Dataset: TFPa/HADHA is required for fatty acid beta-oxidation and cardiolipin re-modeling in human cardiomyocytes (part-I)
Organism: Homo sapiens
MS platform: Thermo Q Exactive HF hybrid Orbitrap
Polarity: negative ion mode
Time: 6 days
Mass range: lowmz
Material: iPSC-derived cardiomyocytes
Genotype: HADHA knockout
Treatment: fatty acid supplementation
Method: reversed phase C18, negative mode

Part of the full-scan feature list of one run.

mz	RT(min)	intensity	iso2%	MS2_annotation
780.593	6.81	7.0e6	14	C45H84NO7P [M-H]-
127.000	6.81	1.0e6	-
679.553	6.82	2.3e6	-
665.537	6.82	1.2e6	11
652.589	6.83	3.0e6	10
638.574	6.83	2.6e6	10
655.564	6.84	2.1e6	11
628.545	6.84	1.8e6	35
437.436	6.87	1.5e6	5
127.000	6.87	1.4e6	-
100.932	6.88	3.6e6	-
704.621	6.92	4.4e6	13
680.578	6.92	4.3e6	-
707.596	6.92	4.1e6	11
690.605	6.92	3.4e6	12	C43H80NO5-
681.580	6.92	3.1e6	22
804.583	6.92	1.0e6	19
127.000	6.99	1.5e6	-
146.965	7.00	1.3e6	-
637.590	7.07	1.0e7	10	C39H77N2O4-
100.932	7.07	2.3e6	-
629.558	7.07	1.8e6	-
651.605	7.07	1.0e7	10	C40H79N2O4-
591.584	7.07	1.4e6	9	C38H75N2O2-
127.000	7.08	1.6e6	-
654.580	7.10	7.2e6	10
627.561	7.10	5.6e6	-
751.567	7.10	2.6e6	18
756.592	7.11	2.6e6	13
146.965	7.15	1.0e6	-
873.708	7.22	4.7e6	16
859.692	7.22	2.3e6	-	SM 42:1;O2, C47H95N2O6P [M+HCOO]-
451.452	7.23	4.1e6	6
146.965	7.31	1.4e6	-
158.975	7.36	5.8e6	-
367.244	7.36	1.5e6	-
146.965	7.36	1.2e6	-
655.553	7.36	1.2e6	11
681.568	7.41	1.1e6	-
706.637	7.46	1.8e7	13
692.621	7.46	1.5e7	12	C43H82NO5-
682.592	7.46	1.0e7	37
709.611	7.46	8.2e6	12
806.598	7.46	2.2e6	18
646.614	7.46	1.8e6	12	C42H80NO3-
680.621	7.49	4.7e6	14	C40H79NO3 [M+CH3COO]-
666.605	7.51	3.4e6	11	C41H80NO5-
656.576	7.51	3.0e6	37
141.016	7.52	7.4e6	-
146.965	7.58	1.2e6	-
127.000	7.73	2.1e6	-
115.919	7.73	1.1e6	-
146.965	7.74	1.4e6	-
115.919	7.79	9.7e5	-
141.016	7.91	7.8e6	-
146.965	7.93	1.5e6	-
158.975	7.93	6.7e6	-
479.484	7.96	2.6e6	6
367.244	7.96	1.9e6	-
115.920	8.02	1.1e6	-
127.000	8.03	2.2e6	-
100.932	8.04	4.8e6	-
134.894	8.10	1.4e6	-
710.472	8.10	1.3e6	-
684.608	8.11	2.7e6	36
711.627	8.11	2.3e6	15
708.652	8.14	8.9e6	13	Cer 42:1;O2, C42H83NO3 [M+CH3COO]-
694.636	8.14	7.1e6	14	C43H84NO5-
505.375	8.16	4.0e6	-
723.480	8.19	5.5e6	-
506.378	8.19	1.4e6	7
449.313	8.21	1.6e6	-
134.894	8.25	1.4e6	-
115.919	8.32	9.7e5	-
100.932	8.36	4.2e6	-
146.965	8.36	1.1e6	-
115.919	8.39	9.9e5	-
134.894	8.45	1.2e6	-
505.375	8.51	3.9e6	9
724.488	8.51	3.7e6	-
491.360	8.51	3.1e6	8
100.932	8.65	4.3e6	-
115.919	8.65	1.1e6	-
146.965	8.67	1.1e6	-
115.919	8.71	1.1e6	-
863.694	8.82	1.5e6	23
344.136	8.82	1.0e6	-
725.496	8.83	2.0e6	-
146.965	9.00	1.1e6	-
127.000	9.04	3.2e6	-
112.984	9.07	1.1e6	-
115.919	9.12	1.2e6	-
112.984	9.29	9.9e5	-
112.984	9.32	1.0e6	-
146.965	9.35	1.2e6	-
127.000	9.39	3.7e6	-
367.244	9.49	2.4e6	-
112.984	9.52	1.1e6	-
115.919	9.56	1.2e6	-
115.920	9.69	9.9e5	-
100.932	9.70	5.2e6	-
115.919	9.70	1.3e6	-
127.000	9.73	4.1e6	-
159.975	9.73	1.0e6	-
127.000	9.81	3.9e6	-
112.984	9.82	1.2e6	-
115.919	9.83	1.1e6	-
112.984	9.89	1.2e6	-
141.016	9.97	1.3e7	-
112.984	9.97	1.5e6	-
100.932	9.98	4.2e6	-
146.965	9.98	4.0e6	-
127.000	10.01	4.4e6	-
100.932	10.01	3.4e6	-
127.000	10.04	4.4e6	-
158.975	10.11	8.6e6	-
100.932	10.11	5.4e6	-
115.919	10.11	1.2e6	-
115.919	10.15	1.2e6	-
127.000	10.17	4.3e6	-
100.932	10.18	3.8e6	-
100.932	10.23	3.8e6	-
112.984	10.23	1.4e6	-
127.000	10.32	5.4e6	-
112.984	10.36	2.1e6	-
146.965	10.40	3.2e6	-
115.919	10.43	1.0e6	-
202.987	10.45	1.6e6	-
112.984	10.45	1.5e6	-
100.932	10.50	5.0e6	-
115.919	10.50	1.3e6	-
112.985	10.54	1.2e6	-
115.920	10.59	1.2e6	-
100.932	10.65	3.6e6	-
127.000	10.69	6.6e6	-
230.049	10.70	2.3e6	5
112.984	10.70	2.3e6	-
127.000	10.72	6.8e6	-
505.376	10.74	8.2e6	7	C27H53O8-
463.328	10.74	4.6e6	7	C24H47O8-
141.016	10.78	1.6e7	-
146.965	10.87	3.3e6	-
115.920	10.87	1.3e6	-
127.000	10.90	4.6e6	-
115.919	10.94	1.3e6	-
100.932	10.95	5.6e6	-
115.919	11.03	1.3e6	-
112.984	11.06	1.7e6	-
127.000	11.08	5.1e6	-
100.932	11.17	5.4e6	-
127.000	11.17	5.3e6	-
115.919	11.17	1.4e6	-
115.919	11.22	1.4e6	-
146.965	11.23	3.3e6	-
158.975	11.35	9.8e6	-
127.000	11.35	4.7e6	-
159.975	11.35	1.1e6	-
101.933	11.35	1.0e6	-
367.244	11.37	2.3e6	-
158.975	11.50	1.2e7	3
100.932	11.50	7.2e6	-
146.965	11.50	1.9e6	-
115.919	11.50	1.7e6	-
159.975	11.50	1.3e6	-
101.932	11.50	1.0e6	-
217.003	11.57	2.5e6	-
358.151	11.57	1.7e6	7
391.289	11.58	4.2e7	2
141.016	11.58	2.0e7	-
377.273	11.58	1.7e7	3
230.049	11.58	3.1e6	6
184.043	11.58	2.8e6	13
112.984	11.58	2.0e6	-
127.000	11.59	7.2e6	-
244.064	11.59	6.3e6	5
112.984	11.61	1.9e6	-
146.965	11.67	1.9e6	-
159.975	11.74	1.2e6	-
115.919	11.74	1.7e6	-
112.984	11.74	1.3e6	-
127.000	11.77	4.8e6	-
112.984	11.77	1.2e6	-
115.919	11.82	1.7e6	-
158.974	11.87	1.2e7	-
369.241	11.90	1.0e6	-
159.975	11.91	1.3e6	-
367.244	11.94	3.0e6	-
115.919	11.94	2.2e6	-
159.975	11.94	1.4e6	-
101.932	11.94	1.2e6	-
141.016	11.94	1.4e7	-
101.932	12.03	1.1e6	-
159.975	12.05	1.5e6	-
101.932	12.08	1.1e6	-
159.975	12.12	1.5e6	-
116.927	12.12	1.0e6	-
116.927	12.17	9.9e5	-
101.932	12.18	1.4e6	-
159.975	12.23	1.8e6	-
101.932	12.25	1.3e6	-
115.919	12.28	2.6e6	-
1025.965	12.34	5.2e6	31
146.965	12.35	3.5e6	-
115.919	12.36	2.8e6	-
283.264	12.37	1.2e7	2
255.233	12.37	9.4e6	-
159.975	12.37	1.9e6	-
419.320	12.37	1.9e6	-
293.176	12.37	1.9e6	-
101.932	12.37	1.6e6	-
116.927	12.37	1.4e6	-
325.184	12.37	1.0e6	-
115.919	12.41	2.9e6	-
101.932	12.41	1.6e6	-
134.046	12.41	9.7e5	-	C4H8NO4-
139.006	12.42	2.5e6	-
115.919	12.46	2.9e6	-
116.927	12.48	1.3e6	-
139.006	12.49	2.6e6	-
159.975	12.53	3.0e6	-
115.919	12.53	4.7e6	-
115.919	12.55	4.8e6	-
156.980	12.55	1.5e6	-
115.919	12.58	6.4e6	-
156.980	12.58	2.1e6	-
433.336	12.62	7.9e6	-
288.031	12.62	6.2e6	2
287.994	12.63	4.0e6	-
101.932	12.63	3.9e6	-
243.953	12.63	1.6e6	-
200.858	12.63	1.3e6	-
102.931	12.63	1.0e6	-
100.932	12.65	2.8e7	-
115.919	12.65	7.0e6	-
158.974	12.66	4.2e7	3
159.975	12.66	4.9e6	-
134.046	12.66	1.2e6	-	C4H8NO4-
156.980	12.67	2.2e6	15
258.901	12.68	1.3e6	-
286.112	12.68	1.1e6	-
141.016	12.69	1.4e7	-
116.927	12.69	2.6e6	-
358.151	12.69	1.1e6	-
340.940	12.69	1.1e6	-
127.000	12.69	5.1e6	4
244.065	12.69	3.5e6	3
184.043	12.69	1.8e6	-
158.938	12.69	1.6e6	-
230.049	12.69	1.4e6	-
112.984	12.69	1.1e6	-
101.933	12.70	2.7e6	-
141.016	12.71	6.6e7	1
127.000	12.71	2.0e7	1
291.008	12.71	4.6e6	-
276.992	12.71	4.0e6	-
358.995	12.71	3.7e6	-
223.020	12.71	3.3e6	-
373.011	12.71	2.7e6	-
305.023	12.71	2.7e6	-
344.979	12.71	2.7e6	-
209.004	12.71	2.4e6	-
217.003	12.71	2.4e6	-
262.976	12.71	1.9e6	-
440.998	12.71	1.6e6	-
194.988	12.71	1.3e6	-
330.964	12.71	1.1e6	-
387.026	12.71	1.1e6	-
234.976	12.72	1.7e6	-
146.965	12.73	1.1e6	-
114.935	12.74	1.9e6	-
116.927	12.77	3.3e6	-
116.927	12.80	4.0e6	-
146.965	12.83	2.3e6	-
